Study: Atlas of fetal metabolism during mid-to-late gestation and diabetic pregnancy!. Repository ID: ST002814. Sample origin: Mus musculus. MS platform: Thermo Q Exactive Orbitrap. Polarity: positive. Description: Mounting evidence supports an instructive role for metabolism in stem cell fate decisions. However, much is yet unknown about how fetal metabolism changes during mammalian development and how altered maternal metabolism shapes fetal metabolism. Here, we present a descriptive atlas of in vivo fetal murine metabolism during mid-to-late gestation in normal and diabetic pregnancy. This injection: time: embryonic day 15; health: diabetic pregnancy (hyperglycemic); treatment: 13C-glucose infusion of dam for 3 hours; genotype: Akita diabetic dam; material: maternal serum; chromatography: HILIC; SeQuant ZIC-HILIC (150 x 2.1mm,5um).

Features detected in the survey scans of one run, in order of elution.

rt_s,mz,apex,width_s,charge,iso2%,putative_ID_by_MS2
1016,428.821,1.1e6,33,-,-,
1020,200.893,7.9e6,43,-,-,
1020,244.883,1.7e6,40,1,14,
1020,306.883,1.2e6,40,1,14,
1020,122.945,1.2e6,46,-,-,
1020,366.820,1.0e6,33,1,23,
1020,322.831,9.9e5,36,-,-,
1020,612.758,4.2e5,33,1,29,
1026,78.956,3.9e6,27,-,-,
1033,94.930,4.3e6,10,-,-,
1043,94.930,6.1e6,27,-,-,
1047,276.830,1.7e6,24,1,27,
1047,338.830,9.7e5,24,1,28,
1047,232.841,8.5e5,24,-,-,
1047,376.786,6.7e5,24,1,37,
1047,314.786,6.0e5,24,-,-,
1047,238.875,4.4e5,27,-,-,
1047,438.786,3.8e5,24,1,34,
1053,250.050,1.0e6,91,1,8,
1257,171.112,3.9e5,326,-,-,C8H15N2O2+
1382,276.195,6.6e5,27,1,-,C17H26NO2+
1382,234.076,5.5e5,110,1,8,
1382,213.098,4.4e5,304,1,-,
1389,202.180,4.7e5,45,1,-,
1499,171.112,8.2e5,148,-,-,C8H15N2O2+
1539,171.112,9.5e5,85,-,-,C8H15N2O2+
